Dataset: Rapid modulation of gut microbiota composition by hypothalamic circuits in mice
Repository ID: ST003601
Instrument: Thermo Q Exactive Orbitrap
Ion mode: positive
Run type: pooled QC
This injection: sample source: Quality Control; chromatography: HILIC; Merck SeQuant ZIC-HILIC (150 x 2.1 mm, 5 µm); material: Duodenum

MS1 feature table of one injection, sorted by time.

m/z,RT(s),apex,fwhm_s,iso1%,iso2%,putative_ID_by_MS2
64.0160,702,1.0e8,10,3,-,
136.0482,702,2.0e6,10,-,-,
105.0424,705,9.2e7,13,4,-,
158.9641,705,6.0e7,13,2,1,
226.9515,705,5.1e7,13,3,1,
90.9767,705,4.9e7,19,1,1,
294.9388,705,1.9e7,13,4,2,
132.0033,705,1.6e7,13,3,-,
362.9262,705,1.2e7,13,6,2,
430.9137,705,7.6e6,13,7,-,
498.9014,705,4.6e6,13,8,-,
566.8888,705,2.8e6,13,-,-,
172.9798,705,2.0e6,13,-,-,
634.8762,705,1.9e6,13,-,-,
146.0812,705,1.4e6,26,-,-,C6H12NO3+
105.0424,708,7.7e7,19,5,-,
76.0392,708,2.9e6,13,-,-,
83.0604,711,5.7e7,39,-,-,
147.0764,711,1.0e7,13,6,1,C5H11N2O3+
120.0032,711,4.2e6,13,-,-,
191.0403,711,3.5e6,13,-,-,
151.0615,711,2.7e6,13,-,-,C6H7N4O+
130.0499,711,2.0e6,10,-,-,
79.0431,714,3.2e6,16,-,-,
139.1191,714,1.7e6,42,-,-,
81.0449,718,2.0e7,19,-,-,
76.0394,721,2.8e7,26,3,1,
133.0608,721,1.2e7,13,4,-,
95.0604,721,7.2e6,39,-,-,C5H7N2+
177.0247,721,1.4e6,10,-,-,
106.0499,724,1.0e7,16,-,-,
110.0571,724,2.3e6,16,-,-,
134.0448,727,3.0e6,16,4,-,C4H7NO4 [M+H]+
114.0663,731,5.5e7,344,4,8,C4H8N3O+
132.1019,731,1.1e7,19,-,-,
90.0914,731,4.1e6,42,-,-,
74.0601,731,3.3e6,13,4,-,
151.0615,731,2.8e6,19,-,-,C6H7N4O+
136.0482,731,2.3e6,48,-,-,
81.0448,734,1.8e7,23,-,-,
361.1826,737,2.0e6,13,-,-,C13H25N6O6+
83.0604,740,5.9e7,58,-,-,
95.0604,740,7.4e6,26,-,-,C5H7N2+
105.0424,740,5.3e6,23,-,-,C4H6N2Na+
132.1019,744,1.1e7,71,-,-,
90.0914,744,4.1e6,65,-,-,
151.0615,747,3.6e6,26,-,-,C6H7N4O+
176.1030,756,8.5e6,13,7,-,Citrulline; C6H13N3O3 [M+H]+
198.0850,756,2.9e6,13,-,-,
159.0765,756,1.7e6,13,-,-,C6H11N2O3+
137.0458,760,1.5e6,55,-,-,
216.0631,763,2.3e7,10,6,-,
238.0449,763,2.0e6,16,-,-,
81.0448,766,1.9e7,80,-,-,C4H5N2+
83.0604,773,5.9e7,16,-,-,
90.0550,773,7.1e6,39,-,-,
132.0768,776,2.4e6,52,5,-,
83.0605,779,5.2e7,13,-,-,
303.1449,779,2.4e6,13,15,-,
100.0757,782,1.7e6,90,-,-,
151.0614,792,3.7e6,48,-,-,C6H7N4O+
137.0458,792,1.7e6,45,-,-,
104.0706,792,1.4e6,45,-,-,C4H10NO2+
269.1606,798,5.4e6,13,12,-,
90.0914,798,3.6e6,13,-,-,
64.0160,798,2.7e6,19,-,-,
90.0550,805,5.6e6,26,-,-,
90.0913,805,3.8e6,19,-,-,
258.1100,808,4.7e8,16,9,1,
515.2128,808,3.1e7,16,17,3,C16H41N2O12P2+
124.9991,808,1.4e6,13,-,-,
83.0604,811,9.0e7,22,5,-,
280.0917,811,1.3e7,16,9,1,
537.1946,811,5.4e6,16,17,-,C8H20NO6P [2M+Na]+
258.1243,811,2.9e6,16,-,-,
296.0654,811,2.0e6,16,7,7,C8H20NO6P [M+K]+
259.1077,811,1.6e6,16,-,-,
81.0448,827,1.7e7,22,-,-,
83.0604,831,6.3e7,26,0,-,
132.1019,834,9.2e6,64,-,-,
90.0550,834,7.0e6,16,-,-,
151.0614,834,5.2e6,67,-,-,C6H7N4O+
90.0914,834,4.6e6,83,-,-,
116.0706,834,3.2e6,45,-,-,
137.0458,834,2.3e6,67,-,-,
104.0706,834,2.0e6,19,5,4,C4H10NO2+
74.0965,837,1.7e6,58,-,-,
64.0160,840,3.0e6,35,-,-,
105.0424,840,3.0e6,90,-,-,C4H6N2Na+
81.0448,843,1.6e7,29,-,-,C4H5N2+
115.0695,843,2.1e6,71,-,-,
83.0604,847,5.2e7,29,-,-,
100.0757,853,1.7e6,29,-,-,
76.0394,859,1.6e6,67,-,-,
116.0706,872,2.2e6,16,-,-,
184.0733,882,1.4e8,16,5,1,C5H15NO4P+
83.0604,882,7.0e7,26,5,-,
90.0550,882,3.7e7,13,-,-,
367.1389,882,2.2e7,13,11,2,
95.0604,882,6.4e6,80,-,-,C5H7N2+
206.0551,882,4.3e6,23,5,-,
104.0705,882,2.4e6,13,-,-,C4H10NO2+
166.0862,892,9.3e6,22,9,-,Phenylalanine; C9H11NO2 [M+H]+
76.0393,892,5.5e6,26,3,-,
150.0583,892,4.9e6,22,-,-,Methionine; C5H11NO2S [M+H]+
122.0844,892,4.8e6,22,-,-,
120.0655,892,3.2e6,35,4,-,
74.0601,892,2.3e6,23,-,-,
104.0706,892,2.3e6,29,-,-,C4H10NO2+
156.0720,892,1.9e6,22,-,-,
83.0604,895,5.4e7,23,-,-,
132.1019,895,2.7e7,22,-,-,
90.0550,895,2.5e7,19,-,-,
139.1190,895,4.2e6,19,-,-,
255.1449,895,2.4e6,16,10,-,
64.0160,895,2.3e6,23,-,-,
120.0807,895,1.6e6,22,9,-,
203.1502,898,3.1e6,10,8,-,
115.0695,901,2.1e6,180,-,-,
144.9822,904,1.4e6,115,-,-,
151.0614,908,4.9e6,45,-,-,C6H7N4O+
137.0458,908,2.5e6,45,-,-,
74.0965,908,1.8e6,103,-,-,
81.0448,911,1.6e7,29,-,-,C4H5N2+
95.0604,911,6.0e6,26,-,-,C5H7N2+
84.0637,911,2.6e6,19,-,-,
81.0448,920,1.6e7,29,-,-,C4H5N2+
100.0757,924,2.1e6,87,-,-,
95.0604,930,5.7e6,10,-,-,C5H7N2+
292.2017,933,1.7e6,16,15,-,C16H26N3O2+
95.0604,940,5.7e6,45,-,-,C5H7N2+
64.0160,943,2.7e6,51,-,-,
137.0458,946,2.2e6,38,-,-,
81.0448,968,1.5e7,19,-,-,
90.0914,968,4.9e6,106,-,-,
83.0604,972,5.6e7,22,0,-,
156.0768,972,3.8e7,16,6,-,histidine; C6H9N3O2 [M+H]+
165.0880,972,2.2e7,13,-,-,
95.0604,972,5.5e6,26,-,-,C5H7N2+
100.0757,972,2.0e6,32,-,-,
118.0792,972,1.7e6,13,-,-,
178.0587,972,1.6e6,16,-,-,
137.0458,981,2.0e6,19,-,-,
175.1190,991,4.0e7,13,6,-,Arginine; C6H14N4O2 [M+H]+
185.1272,991,1.5e7,13,-,-,
81.0448,991,1.5e7,36,-,-,
83.0604,994,4.4e7,32,0,-,
90.0550,1001,4.6e6,39,-,-,
90.0914,1001,4.5e6,61,-,-,
137.0458,1001,2.1e6,71,-,-,
111.0554,1001,2.0e6,13,-,-,
104.0706,1001,1.9e6,16,-,-,
74.0601,1001,1.6e6,65,-,-,
227.1138,1007,2.0e6,13,10,-,C9H15N4O3+
95.0604,1010,4.9e6,29,-,-,C5H7N2+
147.1128,1017,1.6e7,16,6,-,
155.1270,1017,6.6e6,16,-,-,
130.0863,1017,2.7e6,19,7,-,C6H12NO2+
179.1284,1017,2.1e6,19,17,-,
83.0604,1023,4.8e7,42,-,-,
105.0424,1023,2.4e6,280,-,-,C4H6N2Na+
90.0550,1036,4.5e6,52,-,-,
74.0965,1036,1.9e6,90,-,-,
133.0971,1040,1.6e6,16,5,-,
95.0604,1043,4.7e6,55,-,-,C5H7N2+
189.1597,1043,1.7e6,13,10,-,Nepsilon;nepsilon;nepsilon-trimethyllysine; C9H20N2O2 [M+H]+
81.0448,1046,1.3e7,23,-,-,
100.0757,1046,2.0e6,71,-,-,C5H10NO+
81.0448,1065,1.2e7,13,-,-,
90.0914,1065,4.1e6,29,-,-,
74.0965,1065,2.1e6,23,-,-,
132.1019,1069,4.6e6,55,-,-,C6H14NO2+
64.0160,1069,2.2e6,45,-,-,
118.0862,1075,2.5e6,289,-,-,C5H12NO2+
81.0448,1078,1.3e7,45,-,-,
151.6255,1081,1.8e6,16,19,-,
83.0604,1085,4.4e7,32,-,-,
137.0458,1088,1.8e6,48,-,-,
64.0160,1094,2.7e6,19,-,-,
84.0637,1094,2.2e6,68,-,-,
74.0965,1094,2.0e6,29,-,-,
81.0449,1114,1.1e7,16,-,-,C4H5N2+
132.1019,1117,4.0e6,67,-,-,
90.0550,1117,3.4e6,19,-,-,
90.0550,1133,2.9e6,22,-,-,
74.0965,1139,2.0e6,42,-,-,
83.0604,1143,3.9e7,68,-,-,
64.0160,1143,2.3e6,42,-,-,
116.0706,1155,1.7e6,113,-,-,
64.0160,1165,2.3e6,26,-,-,
100.0757,1165,2.3e6,71,-,-,C5H10NO+
90.0913,1171,3.7e6,26,-,-,
151.0614,1171,3.2e6,67,-,-,C6H7N4O+
137.0458,1171,2.0e6,71,-,-,
137.0458,1194,2.0e6,174,-,-,
95.0604,1197,4.3e6,74,-,-,C5H7N2+
83.0604,1200,4.2e7,26,5,-,
112.0870,1200,5.1e6,16,6,-,Histamine; C5H9N3 [M+H]+
90.0913,1200,3.9e6,26,-,-,
64.0160,1200,2.4e6,32,-,-,
132.1019,1204,3.5e6,29,-,-,
90.0550,1207,2.6e6,39,-,-,
74.0965,1207,2.2e6,48,5,-,
81.0448,1220,1.1e7,26,-,-,
83.0604,1229,3.8e7,32,-,-,
90.0914,1229,3.6e6,29,-,-,
167.0128,1229,3.2e6,42,-,-,
95.0604,1239,3.9e6,16,-,-,C5H7N2+
81.0448,1242,1.2e7,35,-,-,
90.0550,1242,2.0e6,48,-,-,
95.0603,1246,4.2e6,16,-,-,C5H7N2+
151.0614,1246,2.7e6,32,-,-,C6H7N4O+
64.0160,1249,2.4e6,22,-,-,
105.0423,1252,2.4e6,58,-,-,C4H6N2Na+
83.0604,1255,4.3e7,38,5,-,
74.0965,1255,2.2e6,58,-,-,
151.0614,1258,1.9e6,13,-,-,C6H7N4O+
83.0604,1284,4.1e7,35,5,-,
81.0448,1284,1.1e7,55,-,-,
151.0614,1284,2.6e6,23,-,-,C6H7N4O+
74.0965,1287,1.9e6,26,-,-,
151.0614,1297,2.1e6,58,-,-,C6H7N4O+
64.0160,1307,2.1e6,13,-,-,
74.0965,1307,2.1e6,32,-,-,
89.1073,1307,1.7e6,16,5,-,C4H12N2 [M+H]+
105.0424,1316,2.6e6,167,-,-,C4H6N2Na+
64.0160,1316,2.5e6,16,-,-,
83.0604,1320,4.2e7,38,5,-,
95.0604,1320,4.0e6,35,-,-,C5H7N2+
90.0914,1320,3.6e6,51,-,-,
95.0604,1329,3.7e6,16,-,-,C5H7N2+
81.0448,1336,1.2e7,51,5,1,C4H5N2+
100.0757,1336,2.2e6,42,-,-,C5H10NO+
95.0604,1339,4.3e6,16,-,-,C5H7N2+
90.0913,1339,3.8e6,10,-,-,
90.0550,1345,2.1e6,64,-,-,
64.0160,1351,2.3e6,16,-,-,
95.0604,1355,3.8e6,26,-,-,C5H7N2+
83.0604,1358,3.6e7,13,5,-,
76.0394,1368,2.0e6,29,-,-,
83.0604,1371,4.4e7,42,-,-,
132.1019,1371,8.4e6,26,6,-,
118.0862,1371,4.1e6,58,6,-,
116.0706,1371,3.6e6,26,4,-,
151.0614,1371,2.4e6,70,-,-,C6H7N4O+
81.0448,1374,1.2e7,19,-,-,
100.0757,1380,2.0e6,61,-,-,C5H10NO+
95.0604,1403,4.0e6,32,-,-,C5H7N2+
90.0914,1406,3.6e6,26,-,-,
64.0160,1409,2.2e6,29,-,-,
74.0965,1409,2.2e6,32,-,-,
83.0604,1412,3.9e7,51,5,-,
95.0604,1425,4.0e6,26,-,-,C5H7N2+
90.0550,1425,2.1e6,16,-,-,
74.0965,1425,2.1e6,26,-,-,
100.0757,1428,1.9e6,39,-,-,C5H10NO+
132.1019,1432,2.2e6,19,-,-,
90.0914,1435,3.7e6,13,-,-,
83.0604,1438,4.3e7,36,5,-,
151.0615,1438,2.7e6,36,-,-,C6H7N4O+
64.0160,1438,2.4e6,29,-,-,
137.0458,1438,1.9e6,96,-,-,
151.0614,1461,2.0e6,19,-,-,C6H7N4O+
74.0965,1467,2.1e6,32,-,-,
90.0550,1470,3.7e6,22,-,-,
137.0458,1477,1.4e6,26,-,-,
64.0160,1483,2.2e6,29,-,-,
74.0965,1483,2.0e6,16,-,-,
83.0604,1486,4.4e7,42,5,-,
81.0448,1506,1.5e7,38,-,-,
64.0160,1506,2.1e6,26,-,-,
90.0550,1509,2.2e6,67,-,-,
151.0614,1509,2.1e6,48,-,-,C6H7N4O+
83.0604,1522,4.8e7,54,-,-,
105.0424,1522,2.4e6,80,-,-,C4H6N2Na+
64.0160,1522,2.3e6,16,-,-,
81.0449,1538,1.4e7,16,-,-,
90.0914,1538,3.8e6,16,-,-,
107.9668,1551,1.5e6,132,-,-,
83.0604,1554,4.8e7,26,-,-,
81.0448,1557,1.4e7,13,-,-,
90.0914,1557,3.5e6,19,-,-,
151.0614,1557,2.6e6,54,-,-,C6H7N4O+
118.0862,1570,1.7e6,54,-,-,C5H12NO2+
144.9822,1570,1.6e6,96,-,-,
81.0448,1573,1.6e7,22,-,-,C4H5N2+
100.0757,1573,2.4e6,103,-,-,C5H10NO+
90.0914,1583,4.1e6,93,-,-,
90.0550,1583,2.0e6,55,-,-,
64.0160,1595,2.6e6,22,-,-,
83.0604,1599,6.5e7,36,5,-,
105.0424,1599,2.8e6,145,5,-,C4H6N2Na+
151.0615,1599,1.9e6,32,-,-,C6H7N4O+
144.9822,1599,1.7e6,32,-,-,
64.0160,1605,2.3e6,23,-,-,
107.9668,1608,1.6e6,141,-,-,
100.0757,1631,2.6e6,26,-,-,C5H10NO+
64.0160,1631,1.9e6,13,-,-,
151.0615,1634,1.7e6,22,-,-,C6H7N4O+
144.9822,1634,1.6e6,39,-,-,
81.0448,1644,1.8e7,74,-,-,C4H5N2+
144.9822,1663,1.8e6,71,-,-,
83.0604,1685,1.0e8,103,-,-,
81.0449,1685,1.9e7,48,5,1,C4H5N2+
95.0604,1685,8.6e6,141,-,-,C5H7N2+
132.1020,1685,2.7e6,71,-,-,C6H14NO2+
90.0914,1689,4.0e6,42,-,-,
151.0615,1689,2.4e6,48,-,-,C6H7N4O+
84.0808,1689,2.1e6,48,-,-,
90.0550,1689,1.8e6,74,-,-,
81.0449,1711,1.8e7,29,5,2,C4H5N2+
100.0757,1711,3.2e6,83,-,-,C5H10NO+
84.0807,1711,3.0e6,23,-,-,
151.0615,1711,2.0e6,23,-,-,C6H7N4O+
90.0550,1711,1.8e6,19,-,-,
132.1019,1721,2.9e6,67,-,-,C6H14NO2+
90.0914,1724,3.8e6,19,-,-,
144.9822,1730,1.7e6,22,-,-,
81.0449,1737,1.7e7,25,-,-,C4H5N2+
84.0807,1740,3.7e6,26,-,-,
90.0550,1740,1.9e6,32,-,-,
83.0604,1743,1.1e8,55,-,-,
83.0604,1756,1.1e8,32,5,-,
84.0807,1756,3.7e6,22,6,-,
118.0863,1756,2.1e6,157,-,-,C5H12NO2+
144.9822,1756,1.7e6,25,-,-,
95.0604,1762,6.9e6,10,-,-,C5H7N2+
90.0550,1762,2.0e6,19,-,-,
81.0449,1772,1.7e7,38,4,2,C4H5N2+
95.0604,1772,7.8e6,45,-,-,C5H7N2+
132.1019,1772,2.9e6,48,-,-,C6H14NO2+
118.0863,1772,2.2e6,45,-,-,C5H12NO2+
151.0615,1772,2.1e6,45,-,-,C6H7N4O+
90.0550,1772,2.1e6,35,-,-,
144.9822,1772,1.7e6,45,-,-,
84.0637,1775,5.0e6,39,-,-,
81.0449,1798,1.6e7,32,-,-,C4H5N2+
90.0914,1798,3.1e6,48,-,-,
83.0604,1804,6.4e7,45,5,-,
83.0605,1811,5.3e7,13,6,-,
95.0604,1814,7.5e6,16,-,-,
116.0707,1814,1.4e6,26,-,-,
81.0449,1827,1.3e7,13,-,-,
81.0448,1833,1.6e7,13,5,-,
132.1019,1837,3.1e6,52,-,-,C6H14NO2+
90.0914,1837,2.9e6,58,-,-,
144.9822,1837,2.0e6,52,-,-,
151.0615,1837,1.8e6,45,-,-,C6H7N4O+
116.0706,1837,1.5e6,19,-,-,
100.0757,1837,1.4e6,52,-,-,C5H10NO+
90.0550,1866,2.2e6,132,-,-,
151.0615,1866,1.8e6,29,-,-,C6H7N4O+
116.0706,1866,1.5e6,39,-,-,C5H10NO2+
132.1019,1882,2.8e6,23,-,-,
144.9822,1882,2.2e6,23,-,-,
83.0604,1888,5.6e7,39,5,-,
81.0448,1888,1.6e7,13,-,-,
90.0914,1888,3.0e6,65,-,-,
130.0863,1888,2.5e6,187,-,-,C6H12NO2+
81.0448,1901,1.6e7,45,-,-,C4H5N2+
81.0449,1907,1.5e7,13,-,-,
116.0706,1924,1.5e6,20,-,-,C5H10NO2+
83.0604,1937,5.4e7,13,5,-,
90.0550,1940,2.2e6,19,-,-,
81.0449,1943,1.5e7,45,5,-,C4H5N2+
83.0604,1946,5.5e7,13,5,-,
116.0707,1949,1.5e6,26,-,-,C5H10NO2+
84.0639,1962,2.2e6,19,-,-,
